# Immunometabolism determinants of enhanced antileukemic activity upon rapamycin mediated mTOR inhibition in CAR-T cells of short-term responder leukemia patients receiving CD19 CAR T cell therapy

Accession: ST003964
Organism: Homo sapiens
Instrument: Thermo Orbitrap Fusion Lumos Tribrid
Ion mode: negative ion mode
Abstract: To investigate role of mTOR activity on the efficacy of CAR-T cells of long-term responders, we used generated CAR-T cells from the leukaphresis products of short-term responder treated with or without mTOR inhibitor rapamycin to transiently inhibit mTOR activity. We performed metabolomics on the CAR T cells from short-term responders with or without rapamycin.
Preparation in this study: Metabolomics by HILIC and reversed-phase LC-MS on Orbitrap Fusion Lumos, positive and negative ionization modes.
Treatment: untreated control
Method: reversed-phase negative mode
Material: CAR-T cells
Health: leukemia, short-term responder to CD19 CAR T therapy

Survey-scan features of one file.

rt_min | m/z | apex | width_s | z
13.81 | 518.989 | 2.8e5 | 44 | -
13.81 | 649.032 | 2.1e5 | 9 | -
13.82 | 686.332 | 4.0e5 | 5 | -
13.82 | 625.050 | 2.9e5 | 16 | -
13.83 | 275.165 | 3.8e5 | 3 | -
13.83 | 523.040 | 3.8e5 | 57 | -
13.83 | 287.223 | 2.3e5 | 3 | -
13.85 | 599.034 | 3.5e5 | 64 | -
13.85 | 607.021 | 2.8e5 | 82 | -
13.86 | 561.017 | 4.3e5 | 54 | -
13.86 | 492.993 | 3.5e5 | 63 | -
13.86 | 605.024 | 2.6e5 | 5 | -
13.86 | 205.009 | 1.8e5 | 11 | -
13.87 | 662.332 | 7.2e5 | 5 | 1
13.87 | 529.011 | 7.1e5 | 47 | -
13.87 | 531.027 | 6.4e5 | 49 | -
13.87 | 563.033 | 4.8e5 | 44 | -
13.87 | 533.024 | 4.7e5 | 62 | -
13.87 | 559.020 | 4.6e5 | 63 | -
13.87 | 589.031 | 4.1e5 | 43 | -
13.87 | 549.037 | 4.1e5 | 63 | -
13.87 | 524.999 | 4.0e5 | 60 | -
13.87 | 581.044 | 3.4e5 | 52 | -
13.87 | 422.990 | 3.4e5 | 71 | -
13.87 | 573.037 | 3.4e5 | 56 | -
13.87 | 603.008 | 3.3e5 | 44 | -
13.87 | 525.055 | 3.3e5 | 61 | -
13.87 | 538.995 | 3.2e5 | 57 | -
13.87 | 842.555 | 2.4e5 | 12 | -
13.87 | 273.134 | 2.3e5 | 10 | -
13.87 | 591.048 | 2.1e5 | 4 | -
13.87 | 369.265 | 2.1e5 | 3 | -
13.87 | 553.049 | 2.1e5 | 9 | -
13.88 | 549.017 | 7.1e5 | 46 | -
13.88 | 509.005 | 5.2e5 | 56 | -
13.88 | 617.025 | 3.5e5 | 52 | -
13.88 | 541.050 | 2.9e5 | 78 | -
13.88 | 563.053 | 2.9e5 | 39 | -
13.88 | 527.052 | 2.8e5 | 42 | -
13.88 | 577.049 | 2.5e5 | 7 | -
13.88 | 693.036 | 2.4e5 | 5 | -
13.88 | 569.004 | 2.3e5 | 4 | -
13.88 | 474.286 | 2.0e5 | 4 | -
13.89 | 489.017 | 5.6e5 | 59 | -
13.89 | 537.037 | 3.2e5 | 86 | -
13.89 | 531.046 | 3.2e5 | 64 | -
13.89 | 585.037 | 3.0e5 | 21 | -
13.89 | 557.043 | 2.5e5 | 31 | -
13.89 | 631.041 | 2.2e5 | 15 | -
13.89 | 474.983 | 2.1e5 | 3 | -
13.89 | 545.062 | 2.0e5 | 6 | -
13.90 | 482.989 | 3.5e5 | 50 | -
13.90 | 535.040 | 3.3e5 | 48 | -
13.90 | 536.998 | 2.8e5 | 56 | -
13.90 | 548.999 | 2.7e5 | 34 | -
13.90 | 438.983 | 2.6e5 | 32 | -
13.90 | 530.989 | 2.2e5 | 14 | -
13.90 | 503.052 | 1.9e5 | 11 | -
13.90 | 472.986 | 1.9e5 | 3 | -
13.91 | 475.002 | 5.3e5 | 53 | -
13.91 | 502.995 | 4.1e5 | 46 | -
13.91 | 291.160 | 3.9e5 | 4 | -
13.91 | 575.034 | 3.0e5 | 65 | -
13.91 | 315.254 | 2.9e5 | 5 | -
13.91 | 197.003 | 1.9e5 | 5 | -
13.91 | 491.052 | 1.7e5 | 5 | -
13.92 | 454.995 | 4.8e5 | 59 | -
13.92 | 613.030 | 2.8e5 | 19 | -
13.92 | 818.555 | 2.0e5 | 4 | -
13.93 | 545.043 | 4.2e5 | 56 | -
13.93 | 571.001 | 2.7e5 | 77 | -
13.93 | 621.038 | 2.6e5 | 8 | -
13.93 | 157.051 | 1.9e5 | 6 | -
13.94 | 565.031 | 2.8e5 | 83 | -
13.95 | 605.024 | 2.7e5 | 6 | -
13.96 | 515.033 | 4.0e5 | 63 | -
13.96 | 547.058 | 3.4e5 | 73 | -
13.96 | 471.046 | 2.9e5 | 68 | -
13.96 | 647.051 | 2.3e5 | 4 | -
13.96 | 378.982 | 2.3e5 | 4 | -
13.96 | 486.982 | 2.0e5 | 3 | -
13.97 | 550.995 | 2.7e5 | 57 | -
13.97 | 625.030 | 2.4e5 | 6 | -
13.98 | 593.024 | 3.7e5 | 56 | -
13.98 | 599.014 | 3.4e5 | 47 | -
13.98 | 333.926 | 3.3e5 | 3 | -
13.98 | 331.929 | 3.0e5 | 4 | -
13.98 | 595.040 | 2.9e5 | 27 | -
13.98 | 529.067 | 2.4e5 | 37 | -
13.98 | 307.019 | 2.1e5 | 3 | -
13.99 | 591.027 | 3.7e5 | 57 | -
13.99 | 325.239 | 3.4e5 | 7 | -
13.99 | 641.024 | 2.8e5 | 19 | -
13.99 | 575.053 | 2.6e5 | 60 | -
13.99 | 206.988 | 2.1e5 | 7 | -
13.99 | 505.049 | 2.1e5 | 3 | -
14.00 | 458.989 | 3.5e5 | 68 | -
14.00 | 688.347 | 2.7e5 | 4 | -
14.00 | 583.021 | 2.6e5 | 20 | -
14.00 | 426.983 | 2.5e5 | 46 | -
14.01 | 553.030 | 3.6e5 | 53 | -
14.01 | 591.008 | 2.7e5 | 37 | -
14.01 | 639.028 | 2.4e5 | 7 | -
14.01 | 306.982 | 2.3e5 | 13 | -
14.01 | 462.983 | 2.3e5 | 25 | -
14.01 | 402.983 | 2.2e5 | 12 | -
14.01 | 171.066 | 1.9e5 | 4 | -
14.03 | 571.021 | 3.6e5 | 54 | -
14.03 | 277.144 | 3.5e5 | 3 | -
14.03 | 557.005 | 3.4e5 | 59 | -
14.03 | 679.021 | 3.1e5 | 39 | -
14.03 | 647.015 | 2.9e5 | 66 | -
14.03 | 603.027 | 2.8e5 | 19 | -
14.03 | 496.986 | 2.1e5 | 6 | -
14.03 | 671.034 | 1.7e5 | 6 | -
14.04 | 271.228 | 5.2e5 | 10 | -
14.04 | 265.010 | 1.7e5 | 4 | -
14.05 | 567.007 | 4.6e5 | 39 | -
14.05 | 283.191 | 3.1e5 | 6 | -
14.05 | 635.015 | 3.0e5 | 23 | -
14.05 | 526.290 | 2.0e5 | 4 | -
14.06 | 583.001 | 3.2e5 | 50 | -
14.06 | 557.043 | 2.2e5 | 19 | -
14.06 | 593.004 | 2.1e5 | 6 | -
14.07 | 559.001 | 3.5e5 | 66 | -
14.07 | 625.050 | 2.4e5 | 31 | -
14.07 | 627.046 | 2.2e5 | 5 | -
14.07 | 285.207 | 6.9e5 | 6 | -
14.07 | 568.266 | 5.7e5 | 5 | -
14.07 | 547.001 | 4.3e5 | 51 | -
14.07 | 600.204 | 2.8e5 | 3 | -
14.07 | 560.998 | 2.8e5 | 10 | -
14.07 | 631.019 | 2.7e5 | 4 | -
14.07 | 589.011 | 2.7e5 | 56 | -
14.07 | 711.027 | 2.5e5 | 12 | -
14.07 | 572.998 | 2.5e5 | 52 | -
14.07 | 553.049 | 2.1e5 | 3 | -
14.07 | 645.037 | 2.0e5 | 4 | -
14.07 | 552.992 | 2.0e5 | 9 | -
14.07 | 190.993 | 1.9e5 | 7 | -
14.08 | 526.995 | 3.3e5 | 62 | -
14.08 | 623.034 | 3.2e5 | 27 | -
14.08 | 218.988 | 1.7e5 | 10 | -
14.09 | 551.014 | 3.8e5 | 51 | -
14.09 | 299.223 | 2.8e5 | 4 | -
14.09 | 504.992 | 2.7e5 | 54 | -
14.09 | 192.989 | 2.0e5 | 12 | -
14.10 | 494.989 | 2.8e5 | 35 | -
14.10 | 683.033 | 2.8e5 | 16 | -
14.10 | 609.037 | 2.4e5 | 9 | -
14.10 | 460.986 | 2.0e5 | 4 | -
14.10 | 503.052 | 1.7e5 | 4 | -
14.11 | 484.986 | 2.1e5 | 18 | -
14.12 | 229.009 | 2.2e5 | 15 | -
14.12 | 414.983 | 1.9e5 | 5 | -
14.12 | 530.989 | 1.9e5 | 6 | -
14.13 | 579.008 | 3.5e5 | 51 | -
14.13 | 270.981 | 1.9e5 | 15 | -
14.13 | 507.046 | 1.9e5 | 6 | -
14.14 | 176.998 | 2.2e5 | 14 | -
14.14 | 818.555 | 1.8e5 | 4 | -
14.15 | 842.554 | 2.2e5 | 7 | -
14.16 | 657.056 | 1.9e5 | 3 | -
14.17 | 581.024 | 3.8e5 | 70 | -
14.17 | 611.014 | 2.4e5 | 14 | -
14.17 | 587.034 | 2.1e5 | 31 | -
14.18 | 383.280 | 5.2e5 | 7 | -
14.18 | 715.039 | 2.7e5 | 31 | -
14.18 | 613.030 | 2.6e5 | 18 | -
14.19 | 118.927 | 3.4e5 | 80 | -
14.19 | 520.985 | 2.1e5 | 8 | -
14.19 | 663.026 | 2.1e5 | 6 | -
14.20 | 269.212 | 2.6e5 | 13 | -
14.20 | 188.998 | 2.2e5 | 18 | -
14.21 | 593.044 | 3.5e5 | 65 | -
14.21 | 285.169 | 3.0e5 | 3 | -
14.21 | 548.998 | 2.8e5 | 69 | -
14.21 | 625.031 | 2.6e5 | 5 | -
14.21 | 649.032 | 2.3e5 | 8 | -
14.21 | 508.985 | 2.2e5 | 19 | -
14.22 | 697.048 | 2.5e5 | 16 | -
14.22 | 625.011 | 1.8e5 | 7 | -
14.23 | 540.992 | 2.5e5 | 51 | -
14.23 | 290.938 | 2.4e5 | 2 | -
14.23 | 655.040 | 2.1e5 | 4 | -
14.23 | 631.041 | 2.2e5 | 16 | -
14.23 | 621.038 | 2.2e5 | 7 | -
14.23 | 224.996 | 1.7e5 | 4 | -
14.24 | 747.566 | 7.4e5 | 86 | -
14.24 | 297.153 | 6.4e5 | 35 | -
14.24 | 597.056 | 2.6e5 | 39 | -
14.24 | 581.005 | 2.4e5 | 45 | -
14.24 | 395.033 | 1.7e5 | 6 | -
14.26 | 465.036 | 1.9e5 | 3 | -
14.26 | 282.981 | 1.7e5 | 11 | -
14.27 | 223.028 | 4.5e5 | 12 | -
14.27 | 243.160 | 1.9e5 | 7 | -
14.28 | 852.575 | 4.2e5 | 86 | -
14.28 | 828.574 | 3.1e5 | 69 | -
14.28 | 637.011 | 2.9e5 | 43 | -
